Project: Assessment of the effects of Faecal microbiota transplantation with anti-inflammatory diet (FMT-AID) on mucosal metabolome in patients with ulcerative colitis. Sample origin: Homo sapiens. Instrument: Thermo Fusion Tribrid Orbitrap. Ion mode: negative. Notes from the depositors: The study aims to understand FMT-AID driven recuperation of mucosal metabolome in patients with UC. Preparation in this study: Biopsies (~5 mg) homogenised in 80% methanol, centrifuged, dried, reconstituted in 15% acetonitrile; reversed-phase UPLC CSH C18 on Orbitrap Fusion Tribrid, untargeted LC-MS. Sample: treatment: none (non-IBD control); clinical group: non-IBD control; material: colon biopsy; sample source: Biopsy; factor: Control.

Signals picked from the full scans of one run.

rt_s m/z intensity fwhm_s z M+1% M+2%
203 375.8781 1.3e4 46 - - -
203 162.9338 1.2e4 78 - - -
203 176.9603 1.1e4 101 - - -
203 254.9171 1.0e4 50 - - -
203 322.8870 9.3e3 50 - - -
203 440.8891 9.1e3 48 - - -
203 237.9078 9.1e3 43 - - -
203 446.9060 8.1e3 44 - - -
203 356.8307 8.0e3 64 - - -
203 437.8487 6.7e3 12 - - -
203 150.0262 6.4e3 21 - - -
203 544.2376 6.1e3 9 - - -
203 145.9416 5.5e3 12 - - -
205 90.9939 4.1e4 19 - - -
205 233.9309 3.2e4 80 - - -
205 91.0135 3.1e4 11 - - -
205 257.9137 2.6e4 74 - - -
205 418.9796 2.6e4 43 - - -
205 425.9971 1.4e4 35 - - -
205 237.9304 1.2e4 69 - - -
205 183.0428 1.1e4 89 - - -
205 148.9187 1.0e4 74 - - -
205 219.0776 9.6e3 19 - - -
205 328.9040 8.5e3 41 - - -
205 377.0410 8.0e3 48 - - -
205 156.0301 7.7e3 66 - - -
205 283.9134 7.2e3 27 - - -
205 280.9384 6.9e3 28 - - -
205 102.9486 6.3e3 57 - - -
205 385.8737 5.7e3 14 - - -
205 228.9603 5.6e3 30 - - -
207 205.9359 2.0e4 76 - - -
207 292.1403 1.3e4 30 - - -
207 372.9740 1.2e4 46 - - -
207 299.9193 6.2e3 12 - - -
208 451.1208 7.8e4 12 1 19 -
208 91.0017 3.5e4 11 - - -
208 125.0355 8.0e3 74 - - -
208 135.9019 7.3e3 64 - - -
208 320.0514 6.7e3 19 - - -
208 433.8718 6.5e3 16 - - -
210 383.1145 1.5e4 11 - - -
210 441.0920 1.0e4 9 - - -
210 501.9655 9.8e3 9 - - -
210 201.0881 8.9e3 14 - - -
210 364.0267 6.5e3 30 - - -
212 403.0485 9.8e4 12 1 14 -
212 557.1365 9.7e4 9 1 22 -
212 365.0410 8.0e4 12 - - -
212 350.0720 5.7e4 12 - - -
212 550.1656 4.5e4 9 - - -
212 267.0670 3.7e4 12 - - -
212 465.0190 3.3e4 14 - - -
212 304.0342 3.1e4 18 - - -
212 479.9836 2.7e4 12 - - -
212 625.1241 2.4e4 9 - - -
212 406.9913 2.2e4 11 - - -
212 619.1071 1.9e4 7 - - -
212 415.0044 1.8e4 11 - - -
212 412.0426 1.4e4 9 - - -
212 533.0066 1.4e4 12 - - -
212 387.0322 1.3e4 23 - - -
212 283.0819 1.2e4 7 - - -
212 609.0758 1.1e4 28 - - -
212 610.1253 8.9e3 9 - - -
212 401.9672 7.1e3 9 - - -
214 326.0566 7.0e4 9 - - -
214 365.0506 6.2e4 11 - - -
214 328.0900 5.2e4 11 - - -
214 385.0095 5.1e4 11 - - -
214 313.0791 4.1e4 9 - - -
214 357.1053 3.1e4 11 - - -
214 387.0231 3.0e4 12 - - -
214 366.9988 2.6e4 11 - - -
214 343.0897 2.3e4 11 - - -
214 66.7682 1.6e4 11 - - -
214 345.0803 1.3e4 7 - - -
214 336.0584 1.2e4 7 - - -
214 246.9680 1.2e4 94 - - -
214 427.0070 9.9e3 9 - - -
214 293.0702 9.3e3 9 - - -
214 306.0580 7.3e3 11 - - -
214 541.9542 6.8e3 7 - - -
215 91.0129 4.2e4 25 - - -
215 235.0460 1.7e4 20 - - -
215 263.0441 1.4e4 11 - - -
215 227.0675 1.4e4 14 - - -
215 290.0631 1.3e4 9 - - -
215 150.9799 7.2e3 39 - - -
217 273.0730 4.8e4 12 - - -
219 232.0649 9.2e3 14 - - -
219 161.0262 8.7e3 12 - - -
219 174.0020 7.6e3 11 - - -
219 440.9614 7.5e3 12 - - -
219 195.9892 7.0e3 18 - - -
221 173.5383 4.0e4 12 - - -
221 391.0163 3.5e4 37 - - -
221 547.1198 2.2e4 12 - - -
221 120.0123 1.8e4 11 - - -
221 376.1365 9.6e3 9 - - -
221 232.9446 7.2e3 11 - - -
221 369.8612 6.8e3 7 - - -
221 254.9172 6.8e3 7 - - -
221 452.9870 6.4e3 7 - - -
221 123.9463 6.3e3 11 - - -
221 188.8877 5.6e3 18 - - -
222 267.0449 5.5e4 9 - - -
222 237.0882 2.7e4 16 - - -
222 444.1374 2.2e4 9 - - -
222 260.0236 2.0e4 20 - - -
222 490.1429 1.4e4 7 - - -
222 213.0380 1.3e4 12 - - -
222 191.0561 1.2e4 18 - - -
222 375.8781 1.1e4 12 - - -
222 130.0589 1.0e4 385 - - -
222 238.9970 8.7e3 32 - - -
222 359.8713 8.6e3 12 - - -
222 286.9699 8.2e3 11 - - -
222 226.9661 7.3e3 30 - - -
224 378.0978 4.3e4 9 - - -
224 201.0669 2.3e4 16 - - -
224 219.0987 1.6e4 12 - - -
224 284.9912 9.8e3 12 - - -
224 116.9259 7.7e3 105 - - -
224 73.0293 7.1e3 20 - - -
224 243.9470 7.0e3 11 - - -
226 134.0471 9.9e4 14 - - -
226 266.0898 5.3e4 11 - - -
226 356.1214 3.8e4 11 - - -
226 655.1866 3.0e4 7 1 26 -
226 411.0121 2.7e4 11 - - -
226 160.0614 2.6e4 11 - - -
226 384.0328 2.5e4 16 - - -
226 313.0924 2.5e4 11 - - -
226 325.0726 2.4e4 12 - - -
226 342.1057 1.6e4 11 - - -
226 379.0567 1.3e4 35 - - -
226 264.0629 1.2e4 14 - - -
226 380.0827 1.1e4 7 - - -
226 164.8954 7.8e3 12 - - -
226 364.0667 7.8e3 7 - - -
226 177.0212 7.2e3 53 - - -
226 440.8891 7.1e3 11 - - -
228 534.1705 3.2e4 11 - - -
228 347.0400 3.0e4 59 - - -
228 919.3061 1.2e4 30 - - -
228 187.1088 9.5e3 20 - - -
228 354.1058 8.2e3 7 - - -
228 325.8623 7.3e3 14 - - -
228 174.9515 7.2e3 53 - - -
228 280.9384 5.6e3 11 - - -
228 173.1182 5.6e3 37 - - -
230 317.0992 2.7e4 9 - - -
230 306.0580 1.0e4 25 - - -
230 501.9657 7.9e3 7 - - -
231 497.1140 5.4e4 5 - - -
231 173.5396 3.3e4 20 - - -
231 652.1720 3.2e4 7 - - -
231 453.0758 2.7e4 20 - - -
231 147.0661 2.1e4 16 - - -
231 471.0359 1.7e4 39 - - -
231 319.0785 1.3e4 9 - - -
231 237.0915 1.2e4 14 - - -
231 544.2375 1.1e4 11 - - -
231 204.9567 8.4e3 50 - - -
231 401.9673 6.9e3 18 - - -
233 697.2078 5.9e4 9 1 31 -
233 267.0244 5.8e4 14 1 12 -
233 182.0458 5.7e4 9 - - -
233 461.9786 3.0e4 20 - - -
233 387.0230 2.9e4 18 - - -
233 267.1254 2.4e4 12 - - -
233 352.0513 1.7e4 18 - - -
233 379.0874 1.2e4 18 - - -
233 413.1318 8.0e3 7 - - -
233 541.9541 6.8e3 11 - - -
235 267.0651 1.2e5 12 - - -
235 365.0410 1.1e5 14 1 12 -
235 326.0566 9.0e4 12 1 10 -
235 803.2360 9.0e4 7 - - -
235 365.0506 8.7e4 14 1 10 -
235 385.0094 8.1e4 14 - - -
235 313.0791 5.9e4 14 1 15 -
235 366.9988 5.8e4 11 - - -
235 357.1053 4.7e4 14 1 15 -
235 625.1241 4.7e4 11 1 21 -
235 571.1314 4.5e4 9 - - -
235 468.1109 4.1e4 11 - - -
235 588.0656 3.5e4 11 - - -
235 673.1964 3.4e4 9 - - -
235 825.2186 2.7e4 7 - - -
235 343.0898 2.7e4 12 - - -
235 441.0919 2.6e4 11 - - -
235 267.0870 2.2e4 12 - - -
235 591.1098 2.0e4 16 - - -
235 267.0903 1.8e4 16 - - -
235 598.1503 1.4e4 7 - - -
235 635.0796 1.2e4 7 - - -
235 687.0945 1.2e4 9 - - -
235 357.0433 1.1e4 11 - - -
235 327.0293 1.1e4 35 - - -
235 410.0007 1.1e4 11 - - -
235 266.5947 8.3e3 11 - - -
237 328.0900 1.1e5 12 1 14 -
237 135.0310 8.0e4 14 - - -
237 596.1711 5.7e4 9 1 25 -
237 614.1371 5.6e4 12 1 22 -
237 619.1073 4.6e4 11 - - -
237 572.1474 4.0e4 11 - - -
237 630.1321 3.3e4 14 - - -
237 818.2468 3.2e4 7 - - -
237 318.0612 2.7e4 16 - - -
237 66.7682 2.6e4 14 - - -
237 415.0043 2.1e4 18 - - -
237 283.0820 2.1e4 12 - - -
237 586.1423 1.8e4 9 - - -
237 380.0520 1.7e4 14 1 35 -
237 405.1154 1.6e4 11 - - -
237 351.0349 1.5e4 16 - - -
237 66.7688 1.4e4 14 - - -
237 336.0583 1.4e4 16 - - -
237 330.1305 1.2e4 12 - - -
237 331.0665 1.1e4 11 - - -
237 618.1905 1.0e4 11 - - -
238 87.0450 9.9e4 9 - - -
238 350.0719 7.6e4 16 - - -
238 313.0395 7.1e4 11 2 21 -
238 235.0824 6.2e4 9 - - -
238 428.0883 4.3e4 12 - - -
238 325.0324 4.0e4 23 - - -
238 421.0978 3.9e4 9 - - -
238 414.1268 2.6e4 7 - - -
238 214.9875 2.5e4 11 - - -
238 345.0803 2.0e4 14 - - -
238 390.0979 1.9e4 9 - - -
238 267.0580 1.3e4 7 - - -
238 317.0452 9.9e3 7 - - -
238 416.9998 8.5e3 14 - - -
238 636.1192 8.5e3 11 - - -
238 640.1353 7.5e3 7 - - -
240 199.0224 7.5e4 11 - - -
240 275.9572 1.9e4 11 - - -
240 221.0045 1.5e4 14 - - -
240 412.0426 1.5e4 18 - - -
240 153.0170 1.4e4 14 - - -
240 427.0070 1.1e4 16 - - -
240 649.0683 1.1e4 11 - - -
240 418.0596 8.9e3 20 - - -
240 282.9750 8.4e3 12 - - -
240 352.1143 7.4e3 30 - - -
242 160.0073 9.2e4 23 - - -
242 90.9937 4.2e4 11 - - -
242 444.1375 2.8e4 9 - - -
242 490.1428 2.6e4 9 - - -
242 347.0531 1.4e4 20 - - -
242 476.0140 9.1e3 14 - - -
242 215.0925 8.9e3 12 - - -
242 478.1503 6.6e3 9 - - -
244 447.1194 8.0e4 12 1 19 -
244 414.0435 5.0e4 20 - - -
244 363.1299 1.8e4 14 - - -
244 211.0014 1.5e4 41 - - -
244 216.9810 1.4e4 7 - - -
244 251.1038 1.4e4 14 - - -
244 469.1013 1.2e4 9 - - -
244 116.9141 8.2e3 80 - - -
244 264.0127 8.1e3 25 - - -
246 261.9783 5.9e4 11 - - -
246 269.0433 1.7e4 57 - - -
246 158.0458 1.3e4 227 - - -
246 227.9949 1.3e4 20 - - -
246 208.9329 1.2e4 16 - - -
246 472.2528 1.1e4 11 - - -
246 270.0734 1.1e4 14 - - -
246 316.0399 9.1e3 16 - - -
246 408.1526 8.8e3 14 - - -
246 180.0666 8.7e3 116 - - -
246 143.9345 8.6e3 13 - - -
246 202.0722 8.3e3 66 - - -
246 275.1139 7.5e3 14 - - -
246 482.0308 7.2e3 9 - - -
247 465.1031 6.7e4 9 - - -
247 251.0787 6.2e4 9 - - -
247 492.1223 4.1e4 9 - - -
247 559.0845 4.0e4 7 - - -
247 565.1014 3.6e4 7 - - -
247 207.0775 3.3e4 7 - - -
247 547.0624 2.4e4 9 - - -
247 527.0938 2.4e4 7 - - -
247 384.0329 2.2e4 29 - - -
247 467.1002 2.1e4 7 - - -
247 528.0436 1.9e4 7 - - -
247 275.0651 1.8e4 7 - - -
247 190.0509 1.7e4 11 - - -
247 302.1359 1.4e4 18 - - -
247 325.8623 1.1e4 14 - - -
247 434.0721 8.6e3 37 - - -
247 366.0223 7.3e3 14 - - -
247 430.0384 7.1e3 9 - - -
247 280.9384 7.1e3 16 - - -
247 549.0871 6.8e3 12 - - -
249 344.0403 1.0e5 39 1 11 -
249 303.0836 4.6e4 9 - - -
249 315.0836 4.0e4 11 - - -
249 257.0780 3.3e4 9 - - -
249 234.0806 2.2e4 11 - - -
249 320.0733 2.0e4 11 - - -
249 187.0724 1.7e4 39 - - -
249 332.0736 1.6e4 20 - - -
249 116.9296 1.5e4 7 - - -
249 294.1099 1.4e4 16 - - -
249 351.1316 1.2e4 25 - - -
249 293.0548 1.2e4 9 - - -
249 208.9346 1.0e4 11 - - -
249 410.0318 9.8e3 16 - - -
249 137.0355 9.8e3 101 - - -
249 272.9674 9.1e3 57 - - -
249 244.9853 8.5e3 18 - - -
249 189.0670 8.2e3 25 - - -
249 240.0515 8.1e3 16 - - -
249 343.0478 7.8e3 20 - - -
249 240.9029 6.8e3 11 - - -
251 335.8911 4.5e4 20 - - -
251 255.0447 3.2e4 5 - - -
251 142.0508 3.1e4 480 - - -
251 426.0224 3.1e4 164 - - -
251 91.0130 3.1e4 35 - - -
251 146.9232 3.0e4 36 - - -
251 591.1796 1.6e4 14 - - -
251 231.0446 1.5e4 7 - - -
251 197.9024 9.4e3 18 - - -
251 102.9334 9.0e3 18 - - -
251 237.9078 7.3e3 7 - - -
251 174.9605 6.3e3 13 - - -
253 115.0399 6.8e4 415 - - -
253 616.0916 6.7e4 9 1 25 -
253 465.1741 1.6e4 16 - - -
253 229.8743 1.5e4 16 - - -
253 352.8538 1.4e4 18 - - -
253 203.9461 1.3e4 94 - - -
253 328.9040 1.0e4 13 - - -
253 226.9661 7.7e3 14 - - -
253 558.0645 6.5e3 7 - - -
254 337.0445 5.5e4 46 - - -
254 303.9137 4.3e4 18 - - -
254 91.0132 3.3e4 9 - - -
254 378.9186 2.6e4 16 - - -
254 353.8961 2.1e4 18 - - -
254 328.0455 2.0e4 18 - - -
254 371.9012 1.9e4 16 - - -
254 389.0686 1.6e4 206 - - -
254 372.9015 1.5e4 14 - - -
254 151.0226 1.5e4 100 - - -
254 260.9164 1.4e4 20 - - -
254 289.8855 1.4e4 18 - - -
254 226.9276 1.2e4 226 - - -
254 375.8781 1.1e4 12 - - -
254 212.9976 1.0e4 62 - - -
254 112.0402 9.8e3 220 - - -
254 291.8652 9.6e3 14 - - -
254 418.9796 8.7e3 16 - - -
254 258.9162 8.2e3 14 - - -
254 286.9698 8.1e3 18 - - -
254 573.1800 8.1e3 14 - - -
254 238.9969 8.1e3 11 - - -
254 364.0554 7.1e3 21 - - -
254 262.9119 6.7e3 12 - - -
256 145.9307 1.1e5 229 - - -
256 433.1231 3.1e4 11 - - -
256 399.2000 3.0e4 13 - - -
256 299.0539 2.2e4 57 - - -
256 89.0257 1.8e4 59 - - -
256 89.0152 1.5e4 9 - - -
256 275.9188 1.4e4 18 - - -
256 331.1625 1.1e4 11 - - -
256 174.0020 1.1e4 12 - - -
256 446.9061 9.2e3 11 - - -
256 369.8610 9.1e3 11 - - -
256 201.0669 8.7e3 13 - - -
256 227.8945 8.5e3 13 - - -
256 194.9899 7.5e3 11 - - -
256 152.9957 7.1e3 16 - - -
258 114.9339 6.5e4 462 - - -
258 486.2208 3.7e4 11 - - -
258 340.1516 1.7e4 9 - - -
258 382.2002 1.6e4 11 - - -
258 350.0303 1.5e4 11 - - -
258 251.1138 1.4e4 11 - - -
258 265.1196 1.3e4 9 - - -
258 162.9334 1.2e4 27 - - -
258 400.1109 1.1e4 25 - - -
258 228.9603 7.9e3 14 - - -
258 219.0510 7.7e3 7 - - -
258 118.0589 7.1e3 13 - - -
260 388.0653 1.2e5 243 - - -
260 214.0486 3.9e4 220 - - -
260 426.0690 3.9e4 11 - - -
260 360.0716 3.3e4 18 - - -
260 277.0866 3.2e4 7 - - -
260 279.0988 3.2e4 9 - - -
